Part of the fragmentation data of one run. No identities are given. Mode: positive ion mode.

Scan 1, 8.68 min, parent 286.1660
127.1521|347
141.0895|318
158.9972|311
164.9799|282
216.9191|326
220.9313|304
232.1651|355
233.2277|318
268.2958|420
269.2942|282
284.1647|282
284.2978|999
284.3340|579

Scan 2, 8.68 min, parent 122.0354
92.0478|324
106.0662|999
107.0730|861
108.0770|338

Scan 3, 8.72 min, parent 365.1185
82.0744|353
95.0876|299
105.0693|293
155.0992|383
157.1104|533
187.1490|317
224.1423|305
226.9554|742
235.2352|293
241.1911|293
259.2428|299
275.2053|293
350.2900|293
362.2004|311
362.2845|329
363.1694|401
363.2413|562
363.3022|999

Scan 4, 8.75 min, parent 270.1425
117.9619|783
119.0843|822
133.1001|705
143.0396|979
174.9556|822
185.9667|999
204.0404|862
253.1998|862
268.0876|881

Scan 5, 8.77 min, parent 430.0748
152.0607|343
156.0923|306
165.0058|337
176.1105|368
226.9559|999
227.0750|250
270.2722|262
281.1405|256
291.9237|287
298.2724|293
301.2599|275
347.1684|306
369.2846|256
377.3211|275
395.3177|250
413.3426|287
427.3474|468
428.3445|487

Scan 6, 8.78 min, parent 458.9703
77.0424|489
149.9745|652
158.9724|510
199.0677|554
313.7463|641
316.8881|500
348.1592|500
379.3112|728
380.3188|760
393.2115|923
394.2224|510
411.3729|814
419.3553|608
421.3103|869
426.3288|510
456.3359|684
457.3027|999
457.3416|728

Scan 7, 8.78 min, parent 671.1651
100.8649|511
163.1296|500
179.1103|557
244.1552|604
249.2222|546
265.9619|627
270.0726|488
272.1666|709
316.2076|522
331.2105|534
366.3189|534
374.2077|534
389.2670|511
424.2356|557
431.1667|500
459.2072|999
506.2235|500
655.3317|511

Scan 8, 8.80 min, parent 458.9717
95.0876|327
162.9796|336
172.1241|362
184.9720|465
189.1584|370
191.0875|508
217.0484|319
285.1221|327
317.3026|362
348.1740|336
363.7294|465
392.7892|379
393.2232|396
401.1997|345
424.2068|456
456.3454|999
457.2404|629
457.3354|379

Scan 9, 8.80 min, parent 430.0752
123.1184|616
125.1339|835
133.1024|602
148.1230|739
158.9664|917
165.0927|643
175.1109|589
226.9515|835
273.2248|794
303.1939|670
329.3152|807
356.3205|670
395.3216|999
413.3447|780
428.2581|630
428.3076|616
428.3495|711
428.4435|616

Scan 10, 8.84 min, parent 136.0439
57.0538|233
91.0577|254
92.0518|289
94.0657|208
106.0652|203
120.0823|340
121.0898|999
121.1270|142
122.0937|208

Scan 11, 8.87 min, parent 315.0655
139.9901|393
184.9068|299
186.0832|448
205.1362|370
246.8929|315
249.9173|283
250.8930|480
292.7196|322
293.7147|464
295.1867|362
295.2994|362
297.2761|307
306.7212|401
312.2354|409
312.3274|370
313.2070|999
313.3055|291
313.3301|283

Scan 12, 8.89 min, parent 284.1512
111.1146|678
120.0851|642
133.0814|678
158.1600|928
175.1000|874
209.1920|660
215.8825|838
232.1498|981
241.0949|803
241.8526|660
258.1987|785
261.2393|678
264.1650|999
266.2620|856
268.2695|892
282.1985|696

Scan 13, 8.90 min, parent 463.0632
128.9582|928
135.0285|767
138.0610|856
169.1030|767
188.1055|910
222.1470|731
226.9545|785
270.2878|999
306.2191|749
323.1998|749
407.3090|767
417.3758|731
419.2767|731
442.2032|767
443.3758|803
451.2342|731
459.9169|874
461.3504|785

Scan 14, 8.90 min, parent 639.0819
108.0872|144
157.1430|76
202.0523|76
233.0239|82
269.2124|83
277.0667|80
342.1758|76
353.3005|999
354.3037|339
428.2365|99
465.1859|85
499.8925|92
515.3199|76
526.2943|82
575.4026|80
583.8836|90
621.2424|92
637.4788|85

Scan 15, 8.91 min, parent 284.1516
95.0845|820
102.0898|805
116.1082|850
140.9643|985
158.1627|746
160.1311|716
192.1093|865
200.1995|865
200.8742|805
210.1144|985
214.9772|880
232.1531|999
238.2298|820
265.2473|761
267.1464|746

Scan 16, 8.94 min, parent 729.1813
158.9592|145
237.1164|140
244.8710|105
263.9458|169
335.1884|116
355.2056|137
379.9156|124
397.3292|999
398.3330|464
398.8990|119
403.1595|113
496.2650|108
598.2602|121
626.5432|129
657.4782|132
700.5375|137
717.2554|129
727.4604|472

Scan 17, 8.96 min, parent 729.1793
224.0307|35
226.9516|92
288.9152|36
289.9479|35
326.1770|44
341.8122|36
345.1539|38
351.2071|35
357.2903|34
397.3293|999
398.3318|305
399.3381|139
420.3338|39
421.2401|35
589.4719|42
603.2307|48
620.3859|37
727.4529|125

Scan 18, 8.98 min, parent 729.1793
355.2503|47
397.3290|999
398.3320|298
399.3364|135
727.3380|41
727.4575|93

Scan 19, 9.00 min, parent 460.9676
153.0561|92
205.1248|108
287.1552|98
299.2800|119
307.2372|146
309.2394|90
325.2385|121
327.2200|90
343.2559|187
343.3164|90
394.3050|90
397.3279|955
398.3383|96
446.3460|87
449.2972|100
458.3568|106
459.1983|412
459.3012|999

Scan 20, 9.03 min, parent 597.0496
134.9872|104
194.1702|112
230.0809|118
268.7104|100
271.2054|112
293.1341|672
294.1382|147
315.1085|94
320.3018|92
373.1023|999
374.1108|138
397.3222|136
481.2773|136
482.2883|112
485.2285|122
563.8531|102
595.3804|215
595.4351|156

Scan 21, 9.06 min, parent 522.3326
90.9799|662
112.9899|619
152.0730|760
227.0391|774
236.7366|689
247.0622|647
270.3115|999
325.2505|718
341.2497|647
349.1888|816
439.3673|732
475.2643|704
484.7873|971
486.4276|662
504.4396|929
505.4761|633
519.3470|872
520.5812|619

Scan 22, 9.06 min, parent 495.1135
151.0049|442
162.9543|526
188.1006|547
224.8911|683
226.9461|431
272.0649|442
272.2914|484
278.1851|452
283.3138|526
339.2013|421
344.1898|452
355.3295|410
362.9254|999
410.2718|536
421.1301|410
479.5345|421
492.2766|557
492.5634|757

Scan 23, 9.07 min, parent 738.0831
129.9913|90
158.9675|90
226.9550|108
279.1253|112
294.9383|110
323.1542|100
341.2129|100
353.3054|123
381.2997|999
382.3005|325
398.3587|92
443.1131|90
475.1558|90
495.3788|92
515.1918|102
548.2066|92
668.4395|92
719.4213|112

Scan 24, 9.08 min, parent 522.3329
140.9926|547
153.1249|613
163.1114|490
188.1002|481
191.1146|462
212.1066|481
236.2349|716
261.2362|471
264.2330|462
264.2589|462
266.2719|424
270.3152|716
382.2692|443
444.3445|452
483.3279|471
485.3033|500
503.3026|518
504.4364|999

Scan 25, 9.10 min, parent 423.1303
127.0399|265
159.0749|211
170.0412|333
174.0141|211
195.0581|240
216.9189|421
262.1472|269
284.9098|265
285.1853|260
294.2330|220
353.3009|999
354.3076|377
403.0786|265
420.2785|328
420.8317|225
421.1208|304
421.2964|216
421.3291|343

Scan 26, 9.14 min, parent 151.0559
91.0519|78
106.0664|120
107.0751|91
120.0796|108
128.9629|57
129.0534|79
132.0779|54
134.0974|425
135.1042|999
135.1559|73
136.1059|139
137.1228|54
148.1108|75

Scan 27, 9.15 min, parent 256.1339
95.0896|479
127.9052|380
132.9600|479
141.9895|429
149.1324|649
149.9501|370
176.9858|390
189.0845|439
189.1686|999
191.0242|649
194.1146|429
204.1285|460
212.1515|439
213.1336|509
217.1041|399
218.0425|500
220.0458|450
224.1394|479

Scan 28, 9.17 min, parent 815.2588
158.9623|65
252.0357|84
252.0641|69
319.2234|63
325.0652|77
383.2469|68
385.2369|75
397.3343|66
448.3735|63
479.3032|68
481.3663|71
485.3586|999
486.3615|254
487.3546|167
488.3390|65
522.5947|63
558.3506|63
677.5206|66

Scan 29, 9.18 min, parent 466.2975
149.1372|566
158.0202|495
161.1352|469
173.1282|424
220.2177|477
226.9460|540
243.2852|477
273.1787|424
398.7319|575
399.1652|469
427.2948|433
433.7450|442
450.1747|469
463.2704|919
463.7770|999
464.2315|522
464.2892|451
464.3737|486

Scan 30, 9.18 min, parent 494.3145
146.0929|546
148.1012|709
207.1079|581
211.1168|534
226.9505|999
242.2804|534
261.7097|744
288.9331|569
395.1660|511
409.2845|523
416.3203|511
426.0821|558
455.1294|651
459.3717|558
492.2296|534
492.2944|628
492.4416|511
492.5483|999

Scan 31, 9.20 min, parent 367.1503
97.1010|234
111.1192|225
133.1042|486
145.1017|509
147.1160|401
157.1027|454
158.1094|373
159.1178|554
161.1312|261
162.1448|229
199.1463|247
241.1990|342
242.2000|220
259.2552|310
286.3026|247
315.0697|275
365.1504|275
365.3196|999

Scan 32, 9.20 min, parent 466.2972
158.9649|448
201.1256|330
226.9641|417
242.2836|322
263.9296|322
266.0646|433
268.9813|464
286.3130|346
308.8304|362
373.2228|378
426.3339|527
446.2732|330
446.3741|385
463.2232|346
463.2817|999
463.3856|881
463.7737|716
464.5135|338

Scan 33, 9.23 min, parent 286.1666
103.0553|907
107.0855|999
135.1166|759
200.8631|740
209.1147|907
220.9360|796
268.2997|740
283.8732|777
284.3399|869

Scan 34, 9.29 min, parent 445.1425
171.1162|150
173.1336|167
201.1325|141
226.9569|284
233.1542|185
269.1902|159
271.2089|136
285.2568|148
287.1977|123
313.2860|132
329.2528|121
343.2641|139
409.3445|255
410.3528|230
427.3578|999
428.3636|257
429.3801|134
443.2931|183

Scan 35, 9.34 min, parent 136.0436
89.9161|232
93.0608|250
106.0467|215
106.0754|296
107.0741|250
120.0810|523
121.0887|999
122.0914|215
134.1169|256

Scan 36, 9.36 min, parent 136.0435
103.0250|270
106.0638|441
107.0764|999
111.9850|282
115.9687|276
116.1102|264
120.0826|182
121.0896|782
122.0924|411
130.1545|235

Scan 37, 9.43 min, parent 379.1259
101.0409|746
148.9890|816
158.9648|999
162.9084|577
228.2130|605
241.2005|605
244.0152|774
251.0445|760
259.2365|591
275.1096|718
310.9885|605
318.7186|704
353.7179|676
357.2414|633
363.3233|704
364.9221|633
376.2490|647
377.1950|591

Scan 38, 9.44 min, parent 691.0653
158.9632|512
163.1448|549
226.9520|999
265.9639|549
288.9253|500
293.2103|562
307.1642|737
307.8553|687
334.2725|887
348.9807|500
379.2951|487
397.2192|674
443.3138|500
557.3163|587
619.4246|574
625.9154|587
667.8936|587
689.3788|524

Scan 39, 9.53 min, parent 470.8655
116.0545|370
156.0727|168
172.1168|999
173.1168|382
208.0746|236
262.0259|187
294.1318|183
307.2626|224
310.3367|180
320.8583|168
339.2567|198
383.1623|176
422.8765|172
436.4128|180
454.4252|176
467.5370|471
468.3648|325
469.2926|438

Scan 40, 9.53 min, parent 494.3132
191.0906|394
197.1352|525
226.9566|454
242.2407|394
268.3000|424
270.3151|394
322.2823|444
336.2064|434
355.1275|575
357.1519|404
359.1330|444
451.1728|404
454.7859|414
478.5463|424
486.7048|454
492.2881|414
492.5512|999
494.3203|555

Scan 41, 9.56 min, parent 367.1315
243.0962|628
243.1738|742
253.8814|580
324.3236|516
327.9374|661
329.1640|758
347.1613|645
347.2837|742
351.2486|758
361.8193|999
364.2196|613
364.3065|596
365.1100|758
365.1797|613
365.2953|870

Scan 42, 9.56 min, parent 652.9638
451.2135|350
461.2255|383
466.2363|487
476.2196|312
503.2424|608
504.2519|375
521.2872|308
535.2709|458
549.2876|999
551.2652|421
552.2730|545
566.2968|849
593.2668|325
620.4104|433
620.9066|562
635.2869|491
649.4423|383
650.4352|412

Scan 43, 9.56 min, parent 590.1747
148.0312|354
148.1135|340
152.0682|340
179.1105|361
292.1893|489
296.1900|333
308.2644|354
341.1874|397
356.9034|354
376.2798|624
390.3087|361
418.3415|631
419.3475|340
432.3390|588
474.3866|496
475.3970|999
504.4121|340
572.4949|546

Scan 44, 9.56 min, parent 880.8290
116.0528|37
129.1486|45
172.1150|315
268.0285|62
286.0310|47
311.1013|42
357.0764|37
362.9353|40
378.9624|37
397.3071|41
471.1040|999
472.1051|284
473.1024|659
474.1015|161
475.0989|101
476.0956|48
477.0973|45
523.5922|41

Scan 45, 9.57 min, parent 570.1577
97.1050|142
136.1209|104
183.1844|99
213.0910|88
226.1106|88
226.9528|135
252.2625|93
264.2682|999
265.2711|367
282.2801|183
362.9308|106
367.1959|91
446.4045|88
447.4044|90
516.4767|320
517.4766|276
550.4723|150
567.3223|110

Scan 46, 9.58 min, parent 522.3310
171.0681|354
187.1109|354
225.0848|340
268.2569|298
270.3140|999
271.3151|340
388.8649|446
425.8929|326
463.2404|383
483.3417|616
485.2923|411
487.3359|305
490.2972|347
503.3102|453
519.3358|390
519.3982|631
519.4530|333
519.5233|432

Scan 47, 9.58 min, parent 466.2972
61.9391|352
109.1016|360
172.1169|312
185.0855|416
185.8960|328
203.1032|384
264.2697|344
282.1422|360
401.2512|368
411.3514|376
423.3271|784
441.3296|336
448.3160|328
463.3021|999
463.7771|687
464.2685|432
464.3166|448
466.2948|496

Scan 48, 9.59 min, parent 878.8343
172.1124|149
217.1186|85
226.9488|216
268.0185|76
412.3378|80
422.9040|90
445.3608|76
453.2877|99
471.1025|999
472.0999|249
473.1032|608
473.2829|104
474.1063|122
518.7569|85
522.6034|97
573.2477|85
604.7711|81
814.9493|78

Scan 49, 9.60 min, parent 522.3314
237.2418|407
254.1505|398
270.3170|999
279.1382|398
287.1451|424
366.3528|457
378.3264|407
388.8583|457
441.4759|407
476.4488|407
484.3398|491
518.8566|449
519.3384|457
519.3931|627
520.3432|762
520.3623|517
520.4627|457
520.5743|644

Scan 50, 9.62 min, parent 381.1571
111.1170|454
125.1362|337
129.0717|601
131.0857|539
133.1039|490
137.1308|399
145.1030|999
147.1192|840
157.1030|773
159.1183|785
161.1329|325
181.1940|331
189.1612|490
227.1771|331
241.1985|411
272.2751|349
287.2717|705
379.3410|435

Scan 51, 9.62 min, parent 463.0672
244.1243|388
264.2724|999
270.3214|427
275.1693|388
275.1958|369
321.0469|495
324.0242|475
351.1739|398
382.1652|359
393.2106|766
394.2226|446
395.2151|407
395.3179|388
404.2394|417
421.3099|388
422.2527|378
427.3734|388
446.9758|427

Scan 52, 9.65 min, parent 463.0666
129.9893|240
226.9546|491
256.9671|224
264.2677|999
265.2705|240
306.3216|257
326.0737|229
327.9271|246
373.2160|240
382.2710|306
393.2088|235
407.2147|229
425.2908|235
439.3349|262
446.4008|240
447.4070|257
461.2502|268
461.3607|355

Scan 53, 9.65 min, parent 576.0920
132.9673|582
144.0773|582
165.0113|538
196.0722|538
229.9758|571
240.1823|538
264.2731|538
270.2499|593
293.0578|549
300.1183|549
313.2643|560
556.5223|845
565.3906|999
565.8907|527
573.4578|658
573.8377|615
574.4557|889
574.4811|790

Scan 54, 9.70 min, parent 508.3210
127.0379|584
163.0152|465
172.0849|475
183.1737|455
195.1003|505
196.0605|544
294.3190|494
306.8937|584
367.3187|683
368.3367|603
390.1982|455
404.2551|514
433.7451|633
440.2436|475
471.1045|455
474.3360|494
503.1563|722
505.3448|999

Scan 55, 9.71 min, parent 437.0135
153.0935|59
173.0942|56
191.1893|90
232.1322|77
233.2372|60
264.2649|123
265.2682|62
320.8755|55
367.3184|999
368.0197|67
368.3260|121
401.1878|56
416.3366|65
418.3569|60
434.2970|77
434.7529|60
435.2134|63
435.3507|63

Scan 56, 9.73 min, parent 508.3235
120.9857|338
149.1325|413
226.9552|338
230.1958|353
284.3331|330
330.3384|330
367.3147|856
382.1964|315
393.2274|398
403.7794|338
422.2173|488
447.2620|338
471.0996|391
475.1038|330
475.6679|323
505.3603|360
506.2014|345
508.3271|999

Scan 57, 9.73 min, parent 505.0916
230.0539|244
270.3050|250
297.2903|234
300.2177|244
346.2274|250
353.0523|234
365.1164|292
367.3196|999
368.3211|452
424.3859|388
427.1801|260
437.2325|324
438.2501|414
456.8396|229
459.2101|383
467.8052|234
502.4158|292
503.3265|611

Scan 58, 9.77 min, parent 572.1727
133.0840|294
185.1345|339
220.9420|327
226.9500|531
265.1435|346
271.1497|288
280.2635|339
292.2639|320
329.2395|288
397.2552|314
420.3259|378
484.2615|314
498.5421|359
541.7531|346
554.4403|518
569.3120|999
570.3204|307
570.4053|794

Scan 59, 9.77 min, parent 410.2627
156.0874|354
169.1526|424
172.1189|424
186.2208|407
204.0860|442
210.9666|398
240.2743|363
259.2366|486
270.3114|469
292.8936|451
297.2765|407
323.2221|371
372.1710|354
407.3471|575
408.2079|495
408.3069|345
408.3459|999
410.2661|345

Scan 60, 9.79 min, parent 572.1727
173.1653|205
198.1930|185
209.1354|172
236.0945|175
284.2967|172
286.3069|168
291.1912|198
291.8835|209
373.2236|168
437.4045|222
507.3043|172
529.0170|178
536.3250|172
554.5164|168
563.3433|172
569.3127|999
570.3184|316
570.4102|464

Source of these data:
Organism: Cyanobacteria
Mass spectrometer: maXis
Preparation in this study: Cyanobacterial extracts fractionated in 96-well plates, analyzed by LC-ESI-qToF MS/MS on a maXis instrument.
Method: LC-ESI-qToF MS/MS, maXis
Dataset: Cyanobacteria
MassIVE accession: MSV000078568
